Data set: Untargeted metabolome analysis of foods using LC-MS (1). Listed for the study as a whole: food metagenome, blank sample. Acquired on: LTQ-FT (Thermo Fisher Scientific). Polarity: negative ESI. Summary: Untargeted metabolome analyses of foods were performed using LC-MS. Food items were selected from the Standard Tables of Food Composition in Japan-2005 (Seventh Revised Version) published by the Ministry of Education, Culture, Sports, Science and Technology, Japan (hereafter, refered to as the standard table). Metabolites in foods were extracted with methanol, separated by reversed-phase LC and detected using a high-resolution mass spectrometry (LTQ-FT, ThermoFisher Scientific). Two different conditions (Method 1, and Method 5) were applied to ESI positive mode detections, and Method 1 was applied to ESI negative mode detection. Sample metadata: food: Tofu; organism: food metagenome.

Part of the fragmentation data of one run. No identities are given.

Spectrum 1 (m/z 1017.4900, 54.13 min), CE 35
339.0582 122
505.4272 233
543.5327 59
557.8043 109
615.3847 173
672.4000 65
675.3376 387
869.5912 105
872.7172 76
936.0352 387
943.7118 144
959.5591 88
971.3352 210
973.6519 175
981.2645 344
985.3116 94
997.4982 999
1015.5505 213

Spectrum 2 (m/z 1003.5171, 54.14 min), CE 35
571.5662 253
587.3884 281
661.2026 203
675.2976 170
693.4646 219
749.2512 554
820.5642 337
841.9191 999
848.3823 241
879.7035 236
883.4984 610
916.4794 453
941.7139 666
959.3186 832
983.8567 520
985.2234 856
986.0808 571

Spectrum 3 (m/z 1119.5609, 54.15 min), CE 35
596.0236 502
759.6443 253
760.7427 999
761.3691 249
789.5425 280
796.5496 801
816.9932 511
844.4510 250
896.0961 578
989.9381 273
990.5669 429
1025.3715 177
1027.6313 259
1059.0747 246
1062.7213 200
1077.5082 679
1085.3687 493
1103.6008 849

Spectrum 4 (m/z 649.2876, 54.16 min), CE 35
460.2980 112
461.4058 107
492.3004 999
493.3557 763
555.3187 24
556.3832 39
557.3187 43
558.2845 59
573.3384 77
574.3714 44
589.3007 316
590.3082 303
599.3689 194
600.3279 237
617.3383 729
618.3342 775
631.3107 592
632.2551 550

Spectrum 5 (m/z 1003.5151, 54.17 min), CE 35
333.2625 65
571.5024 150
601.5273 65
710.0692 609
748.6847 417
803.5830 74
824.1664 93
841.4243 393
842.5549 257
846.7938 52
848.8005 107
947.4767 190
955.4111 270
959.4578 509
985.4514 999
986.0569 107

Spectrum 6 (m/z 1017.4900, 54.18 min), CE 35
443.1255 94
517.2036 222
543.3959 186
766.3267 399
813.2870 999
831.5704 141
834.3815 231
934.3978 331
943.2271 243
955.9242 259
956.6888 306
957.7698 148
973.6858 76
981.5129 435
997.3379 326
997.9680 790
999.2458 553

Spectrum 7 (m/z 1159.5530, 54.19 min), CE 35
587.4454 34
605.4484 32
719.5865 51
763.5414 78
851.4591 35
869.4484 31
871.4714 67
881.4384 50
907.3378 73
925.4849 241
949.4314 55
967.4828 296
995.6079 93
1009.5895 148
1013.5586 127
1031.5369 47
1099.5288 578
1117.5787 999

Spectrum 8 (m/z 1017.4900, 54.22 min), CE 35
913.4492 163
940.6527 701
956.9478 553
957.6982 952
971.5062 205
978.8816 999
981.2966 93
981.9065 373

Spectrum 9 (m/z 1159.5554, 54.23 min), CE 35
605.5449 64
631.4897 32
719.4260 90
749.6067 36
763.5580 105
851.5084 41
863.4880 37
881.5956 32
907.4850 82
925.5629 258
949.4777 52
967.4686 402
995.5863 86
1009.5322 222
1013.4969 147
1031.5417 33
1099.5294 657
1117.5127 999

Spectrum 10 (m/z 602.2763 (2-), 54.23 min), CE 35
519.3486 29
549.3287 58
558.3542 287
579.2747 585
580.5203 41
1099.5851 71
1159.5006 999

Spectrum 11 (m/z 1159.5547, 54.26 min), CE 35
605.4969 38
631.5370 35
719.5558 62
763.6234 85
851.5527 33
871.6128 58
881.5389 37
907.5232 47
925.0031 29
925.6166 184
949.4918 52
967.5376 411
995.6261 76
1009.6047 220
1013.5343 143
1031.3638 43
1099.5559 711
1117.5938 999

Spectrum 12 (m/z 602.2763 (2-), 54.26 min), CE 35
549.2253 91
558.4372 320
579.2138 651
1099.5034 77
1159.5283 999

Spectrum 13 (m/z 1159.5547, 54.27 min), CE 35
719.5859 59
763.2913 94
851.4365 66
871.3309 60
907.3717 67
925.5316 173
926.6061 78
967.4878 384
968.5227 164
995.3749 84
1009.4955 161
1010.5757 83
1013.4995 139
1014.4858 58
1099.5741 629
1100.6111 276
1117.5154 999
1118.5465 496

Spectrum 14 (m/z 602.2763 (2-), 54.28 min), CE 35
519.4885 28
549.1935 58
558.3932 296
579.3217 711
1099.6600 63
1159.5948 999
1160.5579 215

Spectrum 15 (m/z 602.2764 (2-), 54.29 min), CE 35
549.1875 59
558.3716 287
579.2265 588
1099.4888 70
1159.5231 999

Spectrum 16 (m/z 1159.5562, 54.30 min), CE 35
605.4969 65
719.5305 81
763.4810 81
851.3650 56
907.5231 86
925.5475 221
926.4998 119
967.4956 415
968.5752 162
995.5110 64
1009.4935 205
1010.6287 84
1013.4656 134
1014.5996 62
1099.4436 627
1100.5120 330
1117.5181 999
1118.5793 480

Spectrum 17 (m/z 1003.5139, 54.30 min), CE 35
306.9200 134
505.2204 313
633.2352 133
707.6255 133
744.1002 341
789.2101 121
807.8108 372
817.4237 189
831.5524 375
833.1433 180
843.7113 999
863.5653 142
894.5472 263
909.9276 162
945.5741 228
968.9657 395
969.6403 162
986.1384 218

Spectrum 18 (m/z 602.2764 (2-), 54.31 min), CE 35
519.2928 20
528.4249 23
549.3580 83
558.4661 357
579.2672 684
579.9203 85
1099.4988 69
1100.6193 25
1159.5482 999
1160.5728 204

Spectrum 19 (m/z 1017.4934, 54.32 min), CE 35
639.3973 591
645.6588 554
697.2079 435
820.1285 266
839.5159 200
921.2545 701
959.9758 312
974.7980 463
976.2292 999
981.4009 624
987.7214 435
1001.5789 619
1004.2242 510

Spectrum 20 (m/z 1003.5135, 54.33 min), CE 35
587.4727 419
695.3257 378
744.0404 262
751.4745 435
759.5763 290
905.8892 319
914.5981 254
931.3901 379
942.6057 190
943.4889 572
945.5219 542
951.9404 202
961.4556 212
962.5284 170
974.0293 530
982.5024 999
983.1299 212
987.4889 181

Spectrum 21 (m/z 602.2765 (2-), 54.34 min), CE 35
519.4335 20
549.3083 70
558.3076 287
558.9430 60
579.2360 668
579.9286 75
1099.5491 80
1159.5334 999
1160.6434 229

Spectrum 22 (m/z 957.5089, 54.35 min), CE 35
471.4949 44
473.4062 200
483.2962 27
515.3044 33
541.4062 397
569.4283 89
587.2984 75
613.2516 190
615.3736 26
631.5667 482
649.5584 82
749.3934 308
767.5709 100
793.5620 58
811.5508 224
894.8930 52
895.6187 424
939.5406 999

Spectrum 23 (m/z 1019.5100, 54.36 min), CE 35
440.9221 231
491.2893 280
650.5128 190
746.4471 142
755.6942 142
764.3381 439
874.4183 375
908.6511 232
933.5236 142
977.4215 243
981.5266 999
983.4375 451
991.0170 271
1001.8623 142

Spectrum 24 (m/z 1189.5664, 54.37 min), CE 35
587.6016 29
719.3939 39
749.4357 39
763.5156 71
863.6628 31
881.4338 100
907.4879 48
925.4589 133
949.4344 34
967.4066 259
1009.5406 119
1025.5881 195
1027.5916 35
1043.4913 241
1061.5710 47
1085.5032 34
1129.6256 580
1147.5120 999

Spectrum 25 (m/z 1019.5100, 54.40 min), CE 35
352.0230 463
587.4586 939
673.5649 529
871.7087 242
885.4098 583
959.2668 463
972.5665 443
981.7498 970
1001.6018 999

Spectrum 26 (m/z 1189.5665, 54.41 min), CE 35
473.3849 25
605.4711 33
719.5552 43
749.4514 32
763.5355 38
863.4546 30
871.5708 27
881.6462 96
899.5399 41
907.4531 33
925.5055 113
967.5284 268
1009.4832 116
1025.6056 84
1043.5081 265
1061.5950 58
1129.5773 634
1147.5480 999

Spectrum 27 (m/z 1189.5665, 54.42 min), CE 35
749.5731 64
763.5109 68
881.4364 144
882.5074 65
925.4961 184
967.4534 305
968.5759 105
1009.5435 141
1010.4724 62
1025.5144 132
1026.5703 77
1043.5190 271
1044.6445 168
1062.4922 60
1129.5491 595
1130.5023 301
1147.5276 999
1148.6484 599

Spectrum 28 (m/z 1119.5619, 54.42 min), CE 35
542.3723 128
733.8162 192
750.7466 159
757.3159 116
895.6558 378
927.1401 167
939.5409 153
947.1823 196
956.7427 235
989.6785 999
993.4272 113
1045.4470 410
1056.5830 256
1059.6460 332
1075.5851 555
1077.5464 402
1083.7058 334
1101.7029 790

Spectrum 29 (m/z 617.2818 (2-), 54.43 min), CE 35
564.2620 38
573.3294 278
594.2394 999
598.3007 46
599.4172 34
1129.5614 77
1189.6173 36

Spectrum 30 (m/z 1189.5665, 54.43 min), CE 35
764.5784 50
882.5146 76
908.4922 47
924.9639 45
925.7557 43
926.5276 127
968.4927 254
969.5013 42
1009.8899 44
1010.5625 133
1026.6113 113
1043.6350 47
1044.4834 222
1045.4801 104
1130.5518 628
1131.5999 195
1148.4890 999
1149.5443 286

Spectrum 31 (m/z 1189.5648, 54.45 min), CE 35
605.4702 50
631.4246 26
719.4796 44
763.5469 54
863.5404 49
871.6129 27
881.5336 153
899.6261 37
907.4191 31
925.4927 153
949.6029 35
967.4738 266
1009.6211 145
1025.5457 150
1043.4547 339
1061.5958 60
1129.5339 552
1147.5140 999

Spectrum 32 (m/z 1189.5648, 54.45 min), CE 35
605.5583 45
719.5895 68
763.4230 64
881.4473 173
925.5437 94
926.5626 88
967.5242 226
968.6096 108
1009.5000 173
1025.5359 181
1026.6479 67
1043.5219 316
1044.5135 215
1061.4580 49
1129.5781 768
1130.5266 371
1147.5239 999
1148.5902 498

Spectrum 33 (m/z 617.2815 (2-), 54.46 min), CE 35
564.2041 25
573.3881 186
594.2722 999
598.3900 32
1129.4459 67
1189.6188 20

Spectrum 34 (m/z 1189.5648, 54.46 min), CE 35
764.6311 68
882.5391 120
925.4818 51
926.4567 138
967.4252 61
968.4877 292
969.5138 88
1010.5198 112
1026.5948 175
1043.5034 50
1044.5063 271
1045.5916 119
1129.7227 91
1130.6073 639
1131.6194 203
1147.7656 172
1148.5718 999
1149.5430 425

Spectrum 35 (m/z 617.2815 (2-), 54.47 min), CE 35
564.2736 27
573.3080 100
594.2285 999
1129.5782 49
1189.6600 21

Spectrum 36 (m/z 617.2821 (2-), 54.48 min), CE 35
564.2065 40
573.2769 118
594.2126 999
598.4219 49
1129.5231 92

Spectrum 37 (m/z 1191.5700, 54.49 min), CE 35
764.4594 58
881.9119 60
882.7139 122
926.5310 137
967.5326 58
968.5459 269
969.5349 111
1010.5054 124
1026.5728 161
1044.4036 334
1045.5891 98
1062.5923 60
1129.9753 121
1130.5781 584
1131.5930 263
1147.7527 174
1148.6243 999
1149.5610 453

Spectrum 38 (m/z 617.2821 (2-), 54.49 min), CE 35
564.2728 27
573.3453 111
594.2189 999
1129.4791 37

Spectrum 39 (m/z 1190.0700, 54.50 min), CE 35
605.5690 44
749.3549 56
763.4412 50
863.4960 63
881.5406 75
907.4863 44
925.5122 148
967.5028 252
968.4924 55
1009.5730 127
1025.6327 94
1043.4941 265
1044.4697 65
1061.5050 54
1129.5197 540
1130.5057 110
1147.5530 999
1148.6368 179

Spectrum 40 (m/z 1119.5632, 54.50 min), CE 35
633.3703 128
733.3133 393
759.4326 330
876.9410 128
895.3992 368
957.8949 540
989.3186 119
994.0221 142
1011.8674 145
1043.6923 387
1059.1196 549
1075.7483 94
1083.5187 388
1098.8705 999
1099.6421 297
1101.1782 85

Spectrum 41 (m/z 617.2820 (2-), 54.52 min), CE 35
564.2807 22
573.4203 106
594.1987 999
1129.5267 41

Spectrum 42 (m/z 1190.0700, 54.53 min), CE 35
719.4780 26
749.4723 68
763.5025 65
863.5463 31
881.4651 96
907.5552 58
925.5037 128
967.4449 276
968.4178 43
1009.5972 164
1025.6038 121
1043.4902 269
1044.5161 56
1061.5820 62
1129.5070 703
1130.6174 124
1147.5392 999
1148.5266 165

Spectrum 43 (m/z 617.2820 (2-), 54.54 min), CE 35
564.2811 31
573.6368 90
594.5328 999
1130.5052 28

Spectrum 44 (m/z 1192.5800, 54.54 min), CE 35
883.5123 88
926.5153 81
927.4977 153
968.5596 115
969.4985 303
970.5835 64
1011.4821 170
1027.6005 123
1028.5959 76
1044.8386 111
1045.6106 284
1046.5927 75
1130.9248 193
1131.6157 748
1132.5674 190
1148.9805 371
1149.6794 999
1150.5573 386

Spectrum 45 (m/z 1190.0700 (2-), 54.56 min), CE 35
587.5826 56
763.4800 94
863.5667 56
881.4862 92
907.5195 61
925.4758 159
967.5355 283
968.4650 55
1009.5493 137
1025.4628 201
1043.5928 259
1044.7108 57
1061.5488 58
1129.5491 735
1130.6199 106
1147.5334 999
1148.5234 224
1231.6826 58

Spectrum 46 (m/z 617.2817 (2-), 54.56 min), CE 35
573.2894 40
573.9077 49
594.4420 999
1129.4832 24
1130.5830 31

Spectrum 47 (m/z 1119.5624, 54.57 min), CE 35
373.0385 118
554.1280 73
687.6025 127
767.6710 152
776.7315 109
899.8448 999
1054.2367 331
1060.7869 145
1064.7949 190
1100.4741 243

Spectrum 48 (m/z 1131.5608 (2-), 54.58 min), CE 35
1073.5542 872
1115.4246 24
1189.5292 999

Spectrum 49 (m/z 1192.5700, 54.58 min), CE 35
765.3501 83
882.4980 100
926.6160 81
927.5328 186
951.4833 75
968.6978 130
969.5680 293
1011.4576 200
1012.5958 80
1027.5840 171
1044.4900 79
1045.5393 322
1046.6554 90
1131.4443 923
1132.4939 318
1148.9973 487
1149.6345 999
1150.5935 481

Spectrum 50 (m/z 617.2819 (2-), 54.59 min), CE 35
564.5388 31
573.7003 74
594.6282 999
1130.5547 46

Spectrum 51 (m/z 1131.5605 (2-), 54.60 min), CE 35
951.7091 21
1073.5514 999
1074.6025 54
1189.5464 909
1190.5912 162

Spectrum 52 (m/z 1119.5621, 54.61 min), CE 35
704.1555 169
832.2744 156
881.3566 148
929.5408 136
958.4802 999
971.2532 158
991.6654 102
996.7446 344
1084.7249 236
1091.3040 169
1099.3713 222

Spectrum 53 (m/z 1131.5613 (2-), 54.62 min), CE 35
474.2249 354
588.6025 310
616.9446 445
761.3118 277
863.4856 302
931.5060 604
949.8218 999
950.4899 425
951.8528 879
1011.0457 344
1018.4799 492
1025.8735 487
1027.5994 462
1070.3655 755
1073.6227 432
1095.6270 620
1190.9120 419
1765.4110 441

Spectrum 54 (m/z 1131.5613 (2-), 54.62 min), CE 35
1073.6115 975
1074.5884 377
1189.5936 999
1190.6056 465

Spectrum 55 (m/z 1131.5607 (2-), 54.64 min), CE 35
1073.5507 994
1074.6372 28
1189.5758 999
1190.5437 23

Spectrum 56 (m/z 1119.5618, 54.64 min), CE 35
1056.6226 537
1076.1970 999
1080.3875 756
1099.4628 749

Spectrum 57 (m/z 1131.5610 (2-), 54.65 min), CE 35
454.5087 224
523.5845 297
604.3948 339
720.3125 182
817.1650 303
846.9203 260
864.8357 267
872.2756 345
1009.4412 440
1027.5513 266
1071.7075 848
1073.6046 999
1087.0172 266
1095.4329 507
1113.2440 402
1190.0000 374
1939.0038 233
1964.0316 198

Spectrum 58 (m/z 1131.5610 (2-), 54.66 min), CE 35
1073.6110 999
1074.6326 390
1189.5476 948
1190.5295 426

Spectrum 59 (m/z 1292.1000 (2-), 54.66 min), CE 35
1067.4600 22
1085.4419 40
1127.3870 61
1147.5704 47
1189.5592 999
1190.5962 199
1231.4729 89
1351.6235 168
1352.6632 31
1391.4340 77
1392.6565 161
1393.5680 729
1394.6912 78
1983.4786 36

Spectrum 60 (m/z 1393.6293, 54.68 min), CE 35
877.4860 187
967.5376 143
991.1337 65
1025.6216 111
1033.3190 65
1043.5499 134
1051.5386 69
1169.5918 120
1187.4822 586
1205.6023 547
1229.5276 160
1231.4622 90
1247.6172 659
1289.5276 409
1291.5592 67
1333.4739 572
1351.5300 999
1375.6677 216

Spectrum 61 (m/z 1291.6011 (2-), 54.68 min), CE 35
1085.5750 47
1127.3779 85
1147.6001 34
1189.5479 999
1190.6244 120
1231.4973 106
1351.5217 224
1352.6825 42
1391.4982 36
1392.8199 95
1393.5635 828
1394.6327 84

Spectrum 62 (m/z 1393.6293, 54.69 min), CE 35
877.6545 211
967.3658 123
1025.5557 131
1033.3361 148
1187.4965 536
1188.4801 135
1205.5242 505
1206.6499 145
1229.4272 270
1247.4792 726
1248.5006 234
1289.4810 262
1290.4496 110
1333.5070 543
1334.4326 175
1351.5825 999
1352.6849 343
1375.4661 264

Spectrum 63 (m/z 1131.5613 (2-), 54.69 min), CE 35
761.4327 73
770.3624 79
805.5480 77
816.6541 66
950.6731 130
967.6907 52
990.7925 69
1025.6827 65
1070.7339 78
1073.5342 174
1089.4673 132
1095.4883 121
1110.5691 123
1111.9797 57
1189.2803 69
1866.4020 999
1909.6160 73
1920.9828 72

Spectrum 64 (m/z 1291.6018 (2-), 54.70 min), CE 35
755.6835 74
767.4824 86
813.5498 54
1084.6296 57
1085.4532 108
1127.5698 252
1147.8438 91
1188.2578 92
1189.7452 999
1190.4609 165
1207.5940 78
1231.4385 363
1249.5458 172
1351.6788 388
1392.5565 125
1393.5322 717
1980.7418 618
1997.2531 168

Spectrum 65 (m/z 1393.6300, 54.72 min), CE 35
781.5468 56
877.5298 107
967.4376 111
1025.4364 109
1033.4139 97
1043.5546 65
1085.5457 62
1169.5115 149
1187.5085 484
1205.5586 548
1229.4438 159
1231.4532 63
1247.0358 72
1247.6414 634
1289.4988 320
1333.4797 549
1351.5048 999
1375.4883 195

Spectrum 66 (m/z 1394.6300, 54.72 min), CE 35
877.4690 185
967.3973 113
1025.6187 93
1033.3573 97
1169.5099 114
1187.5190 413
1188.5486 116
1205.5573 459
1206.5471 106
1229.4773 169
1247.5353 616
1248.6014 126
1289.4917 196
1333.5265 459
1334.6536 128
1351.5745 999
1352.6431 247
1375.4661 226

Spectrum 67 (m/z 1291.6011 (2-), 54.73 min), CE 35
1067.5612 22
1085.4297 47
1127.4478 88
1189.5613 999
1190.5288 85
1231.4910 100
1351.5470 205
1352.5322 38
1391.5372 28
1392.9886 80
1393.6005 788
1394.6245 51
1989.1456 662
1997.5164 216

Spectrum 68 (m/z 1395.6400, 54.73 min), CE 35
878.4974 148
1026.4397 92
1170.6357 121
1187.5159 108
1188.5894 485
1205.6654 120
1206.5848 449
1230.4749 194
1247.5518 128
1248.5009 737
1289.8348 112
1290.5566 222
1333.9272 123
1334.6171 454
1351.6768 171
1352.5925 999
1353.5499 225
1376.5085 222

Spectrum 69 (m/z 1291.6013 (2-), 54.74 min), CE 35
966.4448 70
967.8557 208
1083.3911 145
1121.8595 55
1127.7010 261
1189.5665 463
1190.7180 223
1211.6547 92
1231.6975 286
1249.3013 208
1273.6931 106
1351.5566 250
1391.7297 138
1393.4010 999
1939.4564 112
1967.9255 53
1974.9725 68
1993.1166 204

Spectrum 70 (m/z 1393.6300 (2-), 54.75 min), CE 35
817.4423 64
877.4541 152
967.5404 145
1009.5183 67
1025.7448 96
1033.3059 65
1043.4530 74
1051.6398 85
1169.4795 169
1187.4950 522
1205.5669 539
1229.4697 263
1247.5906 689
1289.4734 234
1333.5490 531
1351.5425 999
1375.3848 167
1992.2753 337

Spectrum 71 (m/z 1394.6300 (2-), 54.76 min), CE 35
877.4783 220
1051.5017 156
1169.5664 155
1187.5032 505
1188.5657 130
1205.5303 526
1206.5623 210
1229.4863 160
1247.5082 575
1248.5479 120
1289.4496 245
1290.4751 139
1333.5259 412
1334.6067 176
1351.5292 999
1352.6758 457
1375.3793 231
1435.3179 125

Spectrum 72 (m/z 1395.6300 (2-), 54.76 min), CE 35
878.4965 156
968.5492 104
1026.5748 126
1044.5785 138
1170.5144 119
1187.6560 123
1188.5044 364
1206.5413 437
1230.6212 172
1248.5557 725
1249.4503 116
1290.5076 261
1291.4354 130
1334.5665 500
1351.7531 203
1352.6011 999
1353.6277 248
1376.4568 252

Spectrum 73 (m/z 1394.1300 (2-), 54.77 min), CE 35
817.4866 61
877.5419 157
967.5225 80
991.4076 75
1025.4806 83
1033.3157 77
1043.3723 69
1051.5997 67
1169.4796 107
1187.5383 457
1205.6177 459
1229.4651 125
1231.5579 81
1247.4983 634
1289.5851 213
1333.5353 440
1351.5837 999
1375.4768 141

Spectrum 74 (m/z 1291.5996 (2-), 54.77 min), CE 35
824.7845 43
895.3844 47
1042.3850 74
1067.3896 65
1085.4443 155
1127.2104 74
1168.8044 54
1171.7288 46
1189.5923 999
1190.5691 75
1231.6663 411
1249.1565 198
1351.5735 666
1392.3810 77
1393.6846 584
1435.6034 122
1938.2623 53
1994.3142 89
